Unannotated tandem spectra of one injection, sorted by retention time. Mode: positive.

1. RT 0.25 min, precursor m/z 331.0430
0-25%: m/z 98.9188 125.1072 134.0190 140.0682 142.0175 160.0279 164.0224 172.0271 181.0651 199.0754 200.0227 201.0539 214.0558 214.8932 217.0853 219.0643 251.0335 261.0763 305.0651 306.0664
25-100%: m/z 56.9652 80.9479 82.9449 96.9217 225.0547 243.0651 269.0439 287.0545

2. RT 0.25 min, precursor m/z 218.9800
0-25%: m/z 62.9821 80.9479 86.9931 90.9766
25-100%: m/z 82.9450 159.0504 177.0609

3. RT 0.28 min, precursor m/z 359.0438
0-25%: m/z 62.9821 96.9217 132.0030 134.0188 138.0523 146.0185 160.0345 175.0445 189.0608 199.9903 204.0241 226.0063 243.0321 255.0324 257.0478 270.0506 271.0639 283.0270 287.0584 301.0378 315.0530 341.0338
25-100%: m/z 269.0480 359.0435

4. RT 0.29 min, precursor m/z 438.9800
0-25%: m/z 62.9820 80.9479 199.9905 381.0226 404.0105
25-100%: m/z 403.0073

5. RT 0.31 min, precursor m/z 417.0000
0-25%: m/z 80.9481 255.0322 269.0484 323.0206 337.0348 359.0437 382.0283
25-100%: m/z 199.9902 381.0255

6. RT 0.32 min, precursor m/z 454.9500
0-25%: m/z 96.9216 162.0501 396.9389 397.9946 408.9820 418.9811 454.9498
25-100%: m/z 80.9479 396.9904

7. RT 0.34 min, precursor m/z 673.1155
0-25%: m/z 132.0030 199.9905 204.0240 279.0541
25-100%: m/z 315.0791 337.0612 381.0251

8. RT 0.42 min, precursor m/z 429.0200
0-25%: m/z 56.9652 199.0752 225.0544 261.0756 269.0441 305.0657 332.0477 349.0571
25-100%: m/z 243.0648 287.0545 331.0444

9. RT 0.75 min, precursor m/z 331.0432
0-25%: m/z 125.1070 128.0014 130.0173 142.0173 144.0332 146.0127 164.0230 172.0281 181.0649 182.0332 183.0427 197.0596 200.0227 213.0544 217.0853 231.0657 245.0441 251.0328 261.0750 327.2270
25-100%: m/z 56.9653 199.0753 225.0548 243.0652 269.0444 287.0546 305.0654 331.0471

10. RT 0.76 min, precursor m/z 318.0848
0-25%: m/z 62.9378 69.0705 158.0826 168.8380 231.0559 289.0610
25-100%: m/z 318.0878

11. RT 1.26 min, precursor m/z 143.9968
0-25%: m/z 78.9971 97.0076 102.0126 120.9806
25-100%: m/z 84.9597 102.9702 120.0236 122.0192

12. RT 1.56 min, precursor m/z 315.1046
0-25%: m/z 50.8993 182.0414 216.1233 252.1580 272.2296
25-100%: m/z 315.1053

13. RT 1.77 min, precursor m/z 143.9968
0-25%: m/z 97.0076 102.0129 102.9702 120.9808
25-100%: m/z 84.9598 120.0235 122.0191

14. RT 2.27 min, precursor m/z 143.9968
0-25%: m/z 102.0129 102.9702 120.9806
25-100%: m/z 84.9597 97.0076 120.0235 122.0191

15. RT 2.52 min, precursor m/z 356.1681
0-25%: m/z 62.4468 94.2947 104.4887 147.5447
25-100%: m/z 356.1696

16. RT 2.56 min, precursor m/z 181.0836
0-25%: m/z 67.0594 87.8781 116.9972 131.9742 134.0120 135.0082 139.9801 139.9887 140.9508 148.9619 152.0227 181.0845
25-100%: m/z 56.9652 97.9913 116.0016 116.9721 140.0682

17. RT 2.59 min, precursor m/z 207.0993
0-25%: m/z 102.9700 120.9809 125.9862 149.0591
25-100%: m/z 84.9598 143.9968 207.0990

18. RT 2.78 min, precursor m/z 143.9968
0-25%: m/z 60.9580 78.9971 79.0177 102.0129 120.9809
25-100%: m/z 84.9597 97.0076 102.9702 120.0234 122.0190

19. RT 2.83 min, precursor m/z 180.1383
0-25%: m/z 116.9720 139.9875
25-100%: m/z 56.9652 97.9911 116.0018 134.0123 180.1380

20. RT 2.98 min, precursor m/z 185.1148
0-25%: m/z 94.1235 100.0937 102.9702 120.9807 134.0123 143.9967 162.0070
25-100%: m/z 84.9597 185.1146

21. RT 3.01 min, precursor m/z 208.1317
0-25%: m/z 102.9700 120.9807 125.9861 149.0599 162.0075 208.1325
25-100%: m/z 84.9597 143.9967

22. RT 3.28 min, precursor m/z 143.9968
0-25%: m/z 60.9581 78.9972 79.0181 88.0231 102.9701 120.9808
25-100%: m/z 84.9597 97.0075 120.0234 122.0191

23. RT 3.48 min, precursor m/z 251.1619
0-25%: m/z 192.8751 203.9383 229.0743 247.0842
25-100%: m/z 251.1613

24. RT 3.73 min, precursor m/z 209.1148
0-25%: m/z 79.9388 102.9704 143.9961 149.0596 183.9141
25-100%: m/z 84.9597 209.1148

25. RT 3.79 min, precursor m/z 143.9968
0-25%: m/z 56.9652 60.9579 79.0179 88.0231 102.9703 120.9807 121.9660
25-100%: m/z 84.9597 97.0075 120.0235 122.0191

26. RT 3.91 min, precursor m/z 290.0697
0-25%: m/z 50.9026 56.0730 56.9651 76.9065 85.0283 129.9015 249.0440 252.0307 268.0562
25-100%: m/z 267.0534 285.0640

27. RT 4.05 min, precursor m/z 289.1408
0-25%: m/z 54.9491 74.0984 74.9593 84.9595 184.9518 213.0492 220.9341 228.2230 242.9063 278.3065
25-100%: m/z 90.9765 289.1401

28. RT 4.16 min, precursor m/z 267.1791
0-25%: m/z 83.0217 138.1278 204.1738 207.1467 225.1122 249.1124
25-100%: m/z 267.1786

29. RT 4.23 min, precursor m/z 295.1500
0-25%: m/z 50.9940 235.1667
25-100%: m/z 295.1508

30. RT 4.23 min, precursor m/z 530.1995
0-25%: m/z 95.9004 148.8250 154.9324 213.9686 301.1393 387.0813 407.1256 455.6914
25-100%: m/z 172.9425 190.9529 195.9593 425.1293 443.1397

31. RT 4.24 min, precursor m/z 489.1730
0-25%: m/z 74.0740 95.0502 172.9426 190.9532 195.9594 240.1378 327.1632 331.0182 345.1728 407.1194 443.0809 444.1469 448.7579
25-100%: m/z 425.1322 443.1403

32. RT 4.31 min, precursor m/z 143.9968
0-25%: m/z 56.9652 60.9581 70.0128 88.0230 97.0075 102.9700 120.9807 121.9662
25-100%: m/z 79.0180 84.9597 120.0235 122.0191

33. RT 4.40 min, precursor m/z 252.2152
0-25%: m/z 70.0483 83.0855 95.0854 109.1011 252.2149
25-100%: m/z 69.0450

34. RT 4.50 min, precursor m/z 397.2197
0-25%: m/z 74.9294 112.8717 128.9993 147.8464 234.1288 248.9967
25-100%: m/z 397.2198

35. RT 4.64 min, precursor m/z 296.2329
0-25%: m/z 84.9598 176.9380 186.9223 194.9483 204.9332
25-100%: m/z 114.0661 232.9276 250.9387 296.2319

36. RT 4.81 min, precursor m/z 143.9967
0-25%: m/z 56.9651 60.9580 62.9294 70.0125 97.0075 102.9703 103.0538 103.9553 120.9649 120.9806
25-100%: m/z 79.0179 84.9598 88.0232 120.0234 121.9660 122.0191

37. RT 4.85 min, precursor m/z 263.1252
0-25%: m/z 121.1007
25-100%: m/z 263.1248

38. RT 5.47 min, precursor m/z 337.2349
0-25%: m/z 103.0199
25-100%: m/z 337.2339

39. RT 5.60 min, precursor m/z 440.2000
0-25%: m/z 51.9675 119.0857 129.0541 325.7185
25-100%: m/z 440.2008

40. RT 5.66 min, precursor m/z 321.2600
0-25%: m/z 93.0697 121.9861 136.9145 149.1148 159.0328 159.1168 211.1471 233.8692
25-100%: m/z 321.2586

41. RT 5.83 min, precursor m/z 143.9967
0-25%: m/z 56.9652 60.9580 62.9295 70.0128 97.0074 102.9703 103.9553 120.0235 120.9648 120.9807
25-100%: m/z 79.0180 84.9596 88.0231 121.9660 122.0191

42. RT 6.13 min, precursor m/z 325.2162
0-25%: m/z 67.0545 79.0543 81.0700 91.0541 95.0853 105.0698 107.0491 107.0853 119.0852 121.0646 131.0854 133.1009 135.0439 145.0647 147.1165 149.1322 157.0649 159.0807 161.0958 161.1326 173.0960 307.2041
25-100%: m/z 93.0698 121.1010 133.0646 135.1165 147.0803 325.2136

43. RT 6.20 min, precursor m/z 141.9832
0-25%: m/z 56.9653 58.9610 59.9306 60.9580 70.0126 72.9374 74.0967 90.9480 97.0281 100.9566 113.9635 120.0234 131.9745 141.9826
25-100%: m/z 79.0180 88.0231 118.9673

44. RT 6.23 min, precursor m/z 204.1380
0-25%: m/z 72.9374 189.1138
25-100%: m/z 113.9636 131.9742 204.1381

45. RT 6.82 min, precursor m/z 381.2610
0-25%: m/z 53.9041 124.0424
25-100%: m/z 339.2201 381.2610

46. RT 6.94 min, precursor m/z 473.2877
0-25%: m/z 80.9478 297.0245 473.2878
25-100%: m/z 140.0375

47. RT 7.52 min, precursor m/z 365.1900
0-25%: m/z 81.0699 106.9630 109.1016 122.8868 279.1038 283.1355 297.1151 299.1288 324.1615 326.1142 337.1676 342.1750 362.3428
25-100%: m/z 281.1191 301.1451 319.1561

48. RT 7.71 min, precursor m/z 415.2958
0-25%: m/z 73.9924 93.0374 119.0858 319.9184 344.6855 367.6581
25-100%: m/z 376.3190 377.3202

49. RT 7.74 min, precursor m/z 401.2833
0-25%: m/z 51.0313 58.9965 85.1011 166.8215 207.8299 240.2699 259.0293 298.2549 372.0797 401.2818
25-100%: m/z 311.2929 312.2965

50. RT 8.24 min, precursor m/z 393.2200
0-25%: m/z 72.9373 311.1654 327.1603 330.1795 352.1927
25-100%: m/z 307.1339 309.1500 329.1770 347.1876

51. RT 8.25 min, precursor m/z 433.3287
0-25%: m/z 307.1345 309.1510 311.1645 327.1620 352.1938 433.3248
25-100%: m/z 329.1765 347.1879

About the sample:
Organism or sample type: Homo sapiens
Instrument: Q Exactive
Study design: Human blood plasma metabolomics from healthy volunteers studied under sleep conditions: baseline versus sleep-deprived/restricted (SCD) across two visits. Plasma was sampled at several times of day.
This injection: time: Visit2; extract: methanol-water (4:1); sampling clock time: 5:20; clinical group: sleep deprivation; material: blood plasma; method: C18 positive mode Q Exactive
Project: ONR Primary - Human-Plasma
